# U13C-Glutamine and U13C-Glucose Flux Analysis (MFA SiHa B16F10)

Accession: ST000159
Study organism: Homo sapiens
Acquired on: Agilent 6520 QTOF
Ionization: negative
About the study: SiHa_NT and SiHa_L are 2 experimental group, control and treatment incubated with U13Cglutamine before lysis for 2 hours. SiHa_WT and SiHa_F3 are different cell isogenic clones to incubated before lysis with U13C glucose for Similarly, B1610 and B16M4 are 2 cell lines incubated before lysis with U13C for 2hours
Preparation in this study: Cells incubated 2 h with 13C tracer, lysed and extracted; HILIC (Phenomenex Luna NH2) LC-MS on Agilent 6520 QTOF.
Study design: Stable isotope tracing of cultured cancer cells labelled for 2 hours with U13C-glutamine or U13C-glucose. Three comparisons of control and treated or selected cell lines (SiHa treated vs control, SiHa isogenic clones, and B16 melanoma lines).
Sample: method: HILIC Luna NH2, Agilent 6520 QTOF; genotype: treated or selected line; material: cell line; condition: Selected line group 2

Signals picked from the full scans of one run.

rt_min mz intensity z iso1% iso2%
11.70 450.986 8.1e3 - - -
11.70 340.990 4.8e3 - - -
11.72 345.017 4.0e4 - - -
11.74 614.984 1.2e4 - - -
11.74 820.997 9.5e3 - - -
11.74 696.986 8.8e3 - - -
11.74 634.035 6.6e3 - - -
11.74 902.996 6.1e3 1 28 -
11.74 844.960 5.4e3 - - -
11.74 774.962 4.2e3 - - -
11.77 574.992 2.9e4 - - -
11.77 504.995 6.3e3 - - -
11.77 926.961 4.7e3 - - -
11.89 591.018 5.5e3 - - -
11.92 362.974 5.0e3 - - -
11.99 427.018 2.5e4 - - -
12.02 680.955 7.4e3 1 27 -
12.04 245.044 4.5e3 - - -
12.12 175.043 3.8e4 - - -
12.14 193.054 6.1e3 - - -
12.15 192.070 4.2e3 - - -
12.19 410.987 3.6e4 1 12 -
12.19 391.287 4.2e3 - - -
12.22 405.157 8.4e3 1 33 -
12.24 151.026 5.9e3 - - -
12.32 532.982 1.4e4 - - -
12.34 598.952 7.4e3 1 22 -
12.40 328.985 3.3e4 - - -
12.47 450.979 1.4e4 1 14 -
12.50 255.107 5.7e3 - - -
12.52 556.942 4.3e3 - - -
12.57 368.976 1.6e4 - - -
12.57 201.070 5.0e3 - - -
12.59 181.009 9.7e3 - - -
12.60 516.950 8.7e3 - - -
12.64 246.981 3.1e4 1 7 -
12.70 434.947 1.2e4 1 12 -
12.74 173.104 1.2e4 - - -
12.74 474.939 4.8e3 - - -
12.77 286.973 1.5e4 1 9 -
12.85 392.937 6.3e3 - - -
12.90 176.983 1.9e4 - - -
12.92 352.944 1.2e4 - - -
12.95 204.970 9.9e3 - - -
13.04 310.934 6.1e3 - - -
13.05 376.906 4.5e3 - - -
13.10 270.941 1.1e4 - - -
13.10 198.965 6.0e3 - - -
13.12 167.020 8.5e3 - - -
13.20 236.015 4.2e3 - - -
13.25 154.012 8.3e3 - - -
13.25 134.037 7.2e3 - - -
13.28 132.031 1.7e4 - - -
13.28 135.040 8.1e3 - - -
13.30 252.037 4.9e3 - - -
13.32 250.030 7.6e3 1 30 -
13.35 128.035 7.6e3 - - -
13.37 168.027 3.2e4 - - -
13.37 171.037 9.3e3 - - -
13.37 151.062 8.4e3 - - -
13.37 172.040 7.3e3 - - -
13.37 361.050 4.8e3 - - -
13.38 146.045 6.0e4 - - -
13.38 149.055 1.9e4 - - -
13.38 273.992 9.9e3 1 27 -
13.38 169.031 7.5e3 - - -
13.38 313.984 5.7e3 1 29 -
13.38 130.041 4.5e3 - - -
13.40 148.052 3.5e4 - - -
13.40 170.034 1.9e4 - - -
13.40 147.049 1.4e4 - - -
13.40 150.059 1.4e4 - - -
13.40 210.025 4.2e3 - - -
13.42 208.020 6.3e3 1 25 -
13.42 173.043 5.3e3 - - -
13.42 381.963 4.5e3 - - -
13.43 275.999 6.7e3 - - -
13.43 419.948 5.6e3 1 28 -
13.45 485.920 4.8e3 1 37 -
13.45 315.989 4.3e3 - - -
13.47 379.956 6.6e3 1 32 -
13.53 131.082 6.5e3 - - -
13.80 164.970 4.6e3 - - -
13.82 568.954 4.2e3 - - -
13.87 185.090 6.0e3 - - -
13.87 397.018 5.2e3 - - -
13.88 506.831 6.5e3 - - -
13.88 227.101 5.1e3 1 17 -
13.90 145.098 4.2e4 1 9 -
13.90 824.723 5.6e3 - - -
13.95 291.057 4.9e3 - - -
13.97 357.026 5.7e3 - - -
14.00 400.867 2.0e4 - - -
14.00 334.895 1.8e4 1 6 -
14.00 167.080 5.9e3 1 11 -
14.00 502.983 4.8e3 - - -
14.02 440.860 7.9e3 1 8 -
14.02 612.795 6.5e3 1 11 -
14.05 294.903 2.7e4 1 5 -
14.05 228.931 1.7e4 - - -
14.05 462.990 5.2e3 - - -
14.10 188.939 4.3e4 - - -
14.17 230.927 5.0e3 - - -
14.20 164.967 4.4e3 - - -
14.22 156.954 4.6e3 - - -
14.33 122.968 1.5e4 - - -
14.65 278.046 6.1e3 1 15 -
14.67 242.080 3.0e4 - - -
14.67 96.970 1.1e4 - - -
14.68 244.047 8.8e3 - - -
14.70 168.043 3.2e4 - - -
14.70 78.960 7.2e3 - - -
14.72 122.971 1.2e4 - - -
14.72 182.058 1.1e4 1 8 -
14.87 353.049 9.6e4 1 21 8
14.87 375.031 1.4e4 1 24 -
15.23 328.058 2.2e4 1 29 -
15.23 309.086 1.7e4 - - -
15.25 306.076 6.8e4 1 27 -
15.25 308.083 3.4e4 - - -
15.27 330.065 1.1e4 - - -
15.27 350.040 9.2e3 1 32 -
15.27 331.071 5.8e3 - - -
15.27 372.022 4.6e3 1 31 -
15.28 310.089 1.2e4 - - -
15.28 352.047 4.6e3 - - -
15.28 332.072 4.4e3 - - -
15.30 311.091 7.0e3 - - -
15.42 526.165 2.1e4 1 33 -
15.57 329.092 9.9e3 - - -
15.58 454.111 5.9e3 - - -
15.60 229.135 3.1e4 1 17 2
15.60 373.084 2.5e4 1 22 -
15.60 395.066 5.3e3 1 21 -
15.62 307.112 1.7e5 - - -
15.63 333.091 1.1e4 - - -
15.63 351.082 7.2e3 - - -
15.63 248.973 6.7e3 - - -
15.63 273.124 4.7e3 - - -
15.67 289.102 5.4e4 1 19 8
15.67 355.074 2.0e4 1 23 -
15.67 328.112 4.7e3 - - -
15.82 179.057 4.8e3 - - -
15.83 176.047 1.8e4 - - -
15.83 178.054 5.9e3 - - -
15.83 130.053 4.7e3 - - -
15.85 174.041 2.9e4 - - -
15.85 177.050 1.0e4 - - -
15.85 161.046 9.8e3 1 10 -
15.85 163.052 4.7e3 - - -
15.93 232.011 5.2e3 - - -
15.97 115.051 4.4e3 - - -
15.98 117.019 1.7e4 - - -
16.00 134.019 6.0e3 - - -
16.03 115.005 6.7e3 - - -
16.05 133.015 2.7e4 - - -
16.05 135.021 1.2e4 - - -
16.08 136.025 1.2e4 - - -
16.08 634.076 4.8e3 - - -
16.10 612.093 1.0e4 - - -
16.10 606.074 9.2e3 1 29 29
16.10 617.110 8.2e3 1 58 -
16.12 611.090 1.1e4 - - -
16.12 614.098 7.0e3 - - -
16.12 619.117 6.5e3 - - -
16.12 633.073 5.1e3 - - -
16.13 613.098 7.4e3 - - -
16.17 578.091 7.1e3 1 57 7
16.18 575.081 7.0e3 - - -
16.18 598.065 6.9e3 1 45 45
16.20 576.084 1.6e4 1 47 -
16.20 571.068 1.3e4 1 34 -
16.20 573.074 5.4e3 - - -
16.20 593.049 5.1e3 1 38 -
16.20 574.078 4.7e3 - - -
16.22 447.062 4.7e3 1 31 -
16.27 425.080 1.2e4 1 33 -
16.27 427.086 8.5e3 1 43 -
16.28 137.027 5.4e3 - - -
16.28 174.039 4.2e3 - - -
16.32 333.091 1.3e4 1 21 -
16.32 255.114 1.3e4 1 17 -
16.33 216.980 1.6e4 1 12 7
16.33 171.006 5.5e3 - - -
16.40 118.942 2.5e4 - - -
16.42 252.914 1.9e4 1 13 -
16.42 174.940 1.0e4 - - -
16.42 260.874 8.1e3 - - -
16.42 274.893 6.1e3 - - -
16.43 216.910 1.4e4 - - -
16.43 96.962 5.8e3 - - -
16.45 134.916 5.0e3 - - -
16.47 236.912 5.7e3 - - -
16.47 238.894 4.7e3 - - -
16.50 265.042 7.7e3 - - -
16.50 288.950 4.8e3 1 19 -
16.53 194.918 6.0e3 - - -
16.62 351.072 4.6e3 - - -
16.63 346.055 6.6e3 - - -
16.63 328.049 4.4e3 - - -
16.75 194.929 5.4e3 - - -
16.85 615.155 8.0e3 - - -
16.87 611.144 9.8e3 1 53 -
16.88 613.150 1.1e4 - - -
16.90 635.132 4.4e3 - - -
16.92 614.154 7.8e3 - - -
16.92 616.159 5.8e3 - - -
16.93 633.126 4.3e3 - - -
17.15 174.948 1.3e4 - - -
17.17 980.016 1.7e5 1 21 5
17.17 119.036 2.3e4 1 6 -
17.17 805.985 2.0e4 1 16 -
17.17 955.971 9.5e3 - - -
17.17 1040.039 9.3e3 1 28 -
17.17 966.002 4.4e3 1 55 -
17.28 457.157 5.4e3 1 28 -
17.33 273.882 8.8e3 - - -
17.35 195.906 2.2e4 - - -
17.35 192.909 8.8e3 - - -
17.37 196.906 1.2e4 1 11 12
17.37 274.882 6.0e3 - - -
17.37 134.895 5.7e3 - - -
17.38 116.929 4.5e4 - - -
17.40 194.906 1.3e5 - - -
17.40 272.883 3.6e4 - - -
17.40 117.929 6.2e3 - - -
17.42 310.990 6.1e3 1 29 15
17.43 350.860 6.1e3 1 31 -
17.45 176.896 2.1e4 - - -
17.63 204.913 8.1e3 - - -
17.78 685.201 4.2e3 1 45 25
18.02 194.030 1.0e4 - - -
18.02 196.036 7.1e3 - - -
18.03 191.020 2.9e4 1 18 -
18.05 195.033 8.4e3 - - -
18.07 193.027 1.7e4 - - -
18.32 138.941 6.2e3 - - -
18.38 270.883 4.4e3 - - -
18.50 220.888 6.1e3 - - -
18.58 440.133 1.4e4 - - -
18.62 132.937 6.9e3 - - -
18.65 210.914 6.4e3 - - -
18.65 270.879 4.2e3 - - -
18.67 154.947 3.4e4 - - -
18.67 136.937 8.8e3 - - -
18.67 173.958 5.8e3 - - -
18.68 155.947 4.2e3 - - -
18.73 194.914 1.7e4 - - -
18.75 292.892 4.3e3 1 24 -
18.77 220.893 6.0e3 - - -
18.82 173.966 6.4e3 - - -
18.82 174.963 5.7e3 - - -
18.87 232.932 1.5e4 - - -
18.87 204.921 6.0e3 - - -
18.87 192.912 5.1e3 1 12 -
18.88 116.970 7.1e3 - - -
18.88 292.901 5.2e3 - - -
18.90 116.937 5.1e3 - - -
18.98 119.035 2.4e4 - - -
18.98 1040.041 8.5e3 - - -
18.98 426.022 7.7e3 - - -
18.98 966.002 5.4e3 1 47 -
19.00 138.941 5.2e3 - - -
19.13 220.887 5.8e3 - - -
19.22 204.913 5.7e3 - - -
19.25 302.052 6.7e3 1 21 29
19.28 320.062 1.0e4 - - -
19.67 132.936 7.4e3 - - -
19.70 116.962 7.0e3 - - -
19.92 210.915 7.7e3 - - -
20.43 505.987 5.8e3 1 20 -
20.43 511.004 4.4e3 - - -
20.62 116.929 5.7e3 - - -
21.22 192.905 6.2e3 - - -
21.32 272.883 9.1e3 - - -
21.43 270.882 5.7e3 - - -
21.55 194.910 2.4e4 - - -
21.67 176.896 4.2e3 - - -
21.93 965.996 1.2e4 1 36 6
21.93 1040.035 1.2e4 1 32 -
21.93 957.967 4.9e3 1 11 -
21.95 195.908 4.2e3 - - -
22.35 980.015 2.3e5 1 21 4
22.35 119.036 4.4e4 1 7 -
22.35 805.984 2.0e4 1 19 -
22.35 1040.036 1.1e4 1 27 -
22.35 965.998 6.7e3 1 53 -
22.47 196.907 4.2e3 - - -
22.70 306.076 7.6e3 - - -
23.43 194.906 1.7e4 - - -
23.53 194.936 1.2e4 - - -
24.02 440.872 7.3e3 - - -
24.05 500.839 5.2e3 - - -
24.57 578.816 8.7e3 - - -
24.67 518.849 8.8e3 - - -
25.02 194.934 1.1e4 - - -
25.58 533.812 4.3e3 - - -
25.73 517.851 4.2e3 - - -
25.78 594.776 4.3e3 - - -
25.97 536.807 5.5e3 - - -
26.17 473.845 9.3e3 - - -
26.20 475.842 1.4e4 - - -
26.22 456.832 1.3e4 - - -
26.35 414.873 1.3e4 - - -
26.35 457.831 5.5e3 - - -
26.37 476.840 1.1e4 - - -
26.37 412.825 1.1e4 - - -
26.42 395.868 1.4e4 - - -
26.42 579.815 4.2e3 - - -
26.43 534.809 1.6e4 - - -
26.43 552.817 5.4e3 - - -
26.43 318.888 5.4e3 - - -
26.43 312.899 4.4e3 - - -
26.53 396.865 5.2e4 1 32 24
26.53 335.902 1.8e4 - - -
26.53 257.925 4.2e3 - - -
26.55 474.842 3.7e4 - - -
26.55 194.936 9.6e3 - - -
26.57 263.005 7.8e3 - - -
26.58 258.921 1.4e4 - - -
26.60 338.896 1.3e4 1 19 10
26.62 336.898 7.2e4 - - -
26.62 535.808 7.2e3 - - -
26.63 415.874 4.5e3 - - -
26.67 980.018 6.7e5 1 21 4
26.67 119.036 1.5e5 1 6 -
26.67 955.973 1.2e5 1 19 34
26.67 805.985 7.3e4 1 17 -
26.67 966.001 7.1e4 1 32 5
26.67 1040.039 6.3e4 1 29 -
26.67 982.996 2.1e4 - - -
26.67 705.991 1.2e4 - - -
26.67 999.922 1.1e4 1 19 100
26.67 880.021 7.5e3 - - -
26.67 996.010 6.0e3 1 25 -
26.67 255.232 4.7e3 - - -
26.72 337.898 1.8e4 - - -
26.72 490.801 4.3e3 - - -
26.73 173.958 1.6e4 - - -
26.75 352.858 1.3e4 - - -
26.80 172.958 1.5e5 - - -
26.80 274.881 8.6e3 - - -
26.82 294.890 8.4e3 1 19 11
26.82 430.835 6.1e3 1 37 37
26.85 154.947 9.9e4 - - -
26.85 292.891 4.8e4 - - -
26.85 370.868 1.5e4 1 29 27
26.85 233.924 8.1e3 - - -
26.87 232.924 4.9e4 - - -
26.87 310.902 2.0e4 - - -
26.87 174.956 1.3e4 - - -
26.87 155.947 1.1e4 - - -
26.87 293.891 9.8e3 - - -
26.87 234.922 7.0e3 - - -
26.90 136.937 2.4e4 - - -
26.90 156.946 8.5e3 - - -
27.22 235.182 1.3e4 - - -
27.25 211.080 4.7e4 1 18 5
27.25 93.036 2.5e4 - - -
27.25 289.058 2.1e4 1 26 10
27.27 271.101 5.1e4 1 19 7
27.27 59.015 3.0e4 1 3 -
27.33 227.202 9.3e3 1 19 -
27.33 433.294 4.6e3 - - -
27.35 266.152 1.4e4 - - -
27.37 439.114 4.7e3 1 31 -
27.40 265.149 9.0e4 - - -
27.40 267.148 5.4e3 1 29 -
27.45 345.116 7.8e3 1 27 -
27.47 285.099 3.1e4 1 24 -
27.63 519.109 5.8e3 1 37 51
27.65 283.264 4.4e3 - - -
27.75 359.118 6.0e3 1 37 22
27.78 543.100 8.1e3 1 46 -
27.80 442.135 1.6e4 - - -
27.82 405.156 1.9e5 1 31 13
27.82 465.171 3.7e4 1 33 15
27.83 443.130 2.2e4 1 32 12
27.85 441.132 4.7e4 - - -
28.18 479.175 8.6e3 1 47 25
28.38 233.924 4.4e3 - - -
28.65 391.289 2.7e4 1 29 -
28.67 409.244 4.7e3 - - -
28.68 331.268 2.8e4 1 27 -
28.73 637.206 8.5e3 1 40 18
28.73 636.211 7.7e3 - - -
28.77 599.231 2.3e4 1 52 -
28.78 635.208 1.5e4 - - -
28.83 601.233 5.3e3 - - -
29.35 885.549 5.0e3 - - -
29.45 390.311 5.7e3 - - -
29.58 389.309 2.0e4 - - -
29.67 329.288 7.3e3 - - -
30.12 745.557 7.4e3 - - -
30.22 744.554 1.6e4 - - -
30.25 829.285 4.5e3 1 62 -
30.50 417.072 6.4e3 - - -
31.55 846.627 4.8e3 - - -
31.58 848.611 5.8e3 - - -
33.55 417.072 1.1e4 1 24 -
